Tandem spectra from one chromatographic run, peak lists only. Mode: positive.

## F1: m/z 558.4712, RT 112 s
main peaks (25-100%) | 281.247,317.268,505.424,523.432,558.466
other peaks (0-25%) | 245.226,263.237,299.259,417.298,541.448

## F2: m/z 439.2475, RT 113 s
main peaks (25-100%) | 319.194,439.250
other peaks (0-25%) | 135.079,207.100,263.127,320.197,379.217

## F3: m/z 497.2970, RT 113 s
main peaks (25-100%) | 104.107,184.073,185.075,479.335
other peaks (0-25%) | 59.063,105.109,377.155,441.174,479.310,479.372

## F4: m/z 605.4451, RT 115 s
main peaks (25-100%) | 325.213
other peaks (0-25%) | 59.063,88.114,100.111,485.291,518.263,518.282,545.265,545.323,585.393

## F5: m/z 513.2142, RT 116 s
main peaks (25-100%) | 457.151,513.217
other peaks (0-25%) | 104.106,105.110,184.072,185.077,186.077,187.086,495.348,495.366

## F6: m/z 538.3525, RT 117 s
main peaks (25-100%) | 100.112,480.346,485.392,497.187,503.407,521.418,538.352
other peaks (0-25%) | 439.245,467.393,478.189

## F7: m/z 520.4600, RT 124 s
main peaks (25-100%) | 447.194,503.256,520.457
other peaks (0-25%) | 100.113,171.118,184.073,239.150,283.111,313.118,369.189

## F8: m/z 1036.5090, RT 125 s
main peaks (25-100%) | 531.273,548.299,1036.510
other peaks (0-25%) | 119.086,263.126,397.201,411.179

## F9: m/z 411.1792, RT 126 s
main peaks (25-100%) | 133.065,310.175,411.179
other peaks (0-25%) | 89.060,105.073,223.171,304.695,307.954,351.207,351.228

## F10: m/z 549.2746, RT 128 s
main peaks (25-100%) | 119.087,532.277
other peaks (0-25%) | 120.090,133.065,263.128,264.132,377.092,398.205,412.184,489.216

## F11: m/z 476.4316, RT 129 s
main peaks (25-100%) | 296.198,476.432
other peaks (0-25%) | 100.113,295.194,355.215,356.220,356.253,377.325,416.280,459.273

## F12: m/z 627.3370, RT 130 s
main peaks (25-100%) | 97.077,627.342
other peaks (0-25%) | 139.121,554.291,567.262,569.224,569.248,591.399,610.241,610.291

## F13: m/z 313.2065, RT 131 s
main peaks (25-100%) | 91.056,149.022,295.194
other peaks (0-25%) | 205.084,313.210

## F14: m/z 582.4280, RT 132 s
main peaks (25-100%) | 184.073,524.370,582.422
other peaks (0-25%) | 506.364

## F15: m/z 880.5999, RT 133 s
main peaks (25-100%) | 531.272,548.297,820.561
other peaks (0-25%) | 119.086,350.325,397.203,548.315,555.265,820.392,863.588

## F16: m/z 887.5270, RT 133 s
main peaks (25-100%) | 399.309,827.544,846.620
other peaks (0-25%) | 355.283,546.348,631.310,631.402,631.430,767.364,767.508

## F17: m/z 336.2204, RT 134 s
main peaks (25-100%) | 295.195
other peaks (0-25%) | 221.159,313.208

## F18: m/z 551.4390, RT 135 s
main peaks (25-100%) | 295.194,534.291,551.435
other peaks (0-25%) | 59.063,119.085,120.089,237.165,309.135,414.206,491.229

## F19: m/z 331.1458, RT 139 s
main peaks (25-100%) | 220.126,235.146,331.146
other peaks (0-25%) | 98.985,149.025,205.098,206.091,236.125,251.146,314.141

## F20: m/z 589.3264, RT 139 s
main peaks (25-100%) | 589.327
other peaks (0-25%) | 59.064,100.115,434.155,488.287,531.263,531.299,587.538

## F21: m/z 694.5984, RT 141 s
main peaks (25-100%) | 694.596
other peaks (0-25%) | 100.113,184.072,279.230,577.476,579.532,595.252,595.496,634.440,636.418

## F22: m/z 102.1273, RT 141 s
main peaks (25-100%) | 60.048,102.129
other peaks (0-25%) | 58.068,60.085,72.084,74.099

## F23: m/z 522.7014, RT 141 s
main peaks (25-100%) | 184.076,477.395,487.372,504.335,504.353,504.417,505.412
other peaks (0-25%) | 350.314,487.413,505.244

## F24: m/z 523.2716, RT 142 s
main peaks (25-100%) | 403.212,523.269
other peaks (0-25%) | 59.063,331.147,463.234,463.263,469.397,487.416,505.424,506.356

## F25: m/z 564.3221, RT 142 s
main peaks (25-100%) | 235.149,331.148,564.326
other peaks (0-25%) | 100.112,220.127,223.147,237.164,422.788,465.217,505.253

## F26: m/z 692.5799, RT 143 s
main peaks (25-100%) | 692.585
other peaks (0-25%) | 100.113,184.072,541.314,546.355,593.470,632.430,633.364,634.417,675.375

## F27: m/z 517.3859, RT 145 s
main peaks (25-100%) | 517.383
other peaks (0-25%) | 133.060,167.028,237.146,293.199,303.229,321.245,349.177,350.181,457.140

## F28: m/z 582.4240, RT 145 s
main peaks (25-100%) | 524.370
other peaks (0-25%) | 104.108,184.073,506.361,582.424

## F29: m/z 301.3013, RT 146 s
main peaks (25-100%) | 175.084,180.976,255.106,284.269
other peaks (0-25%) | 84.087,132.934,256.170,283.172,284.146,284.180

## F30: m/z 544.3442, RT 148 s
main peaks (25-100%) | 527.340,544.347
other peaks (0-25%) | 119.085,133.064,231.210,484.129,485.266,485.290,526.399,527.311

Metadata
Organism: Homo sapiens
Study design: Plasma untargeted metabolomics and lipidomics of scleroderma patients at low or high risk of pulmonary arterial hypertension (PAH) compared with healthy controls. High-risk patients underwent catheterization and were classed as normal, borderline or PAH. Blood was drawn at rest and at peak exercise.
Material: plasma
Treatment: peak exercise
Method: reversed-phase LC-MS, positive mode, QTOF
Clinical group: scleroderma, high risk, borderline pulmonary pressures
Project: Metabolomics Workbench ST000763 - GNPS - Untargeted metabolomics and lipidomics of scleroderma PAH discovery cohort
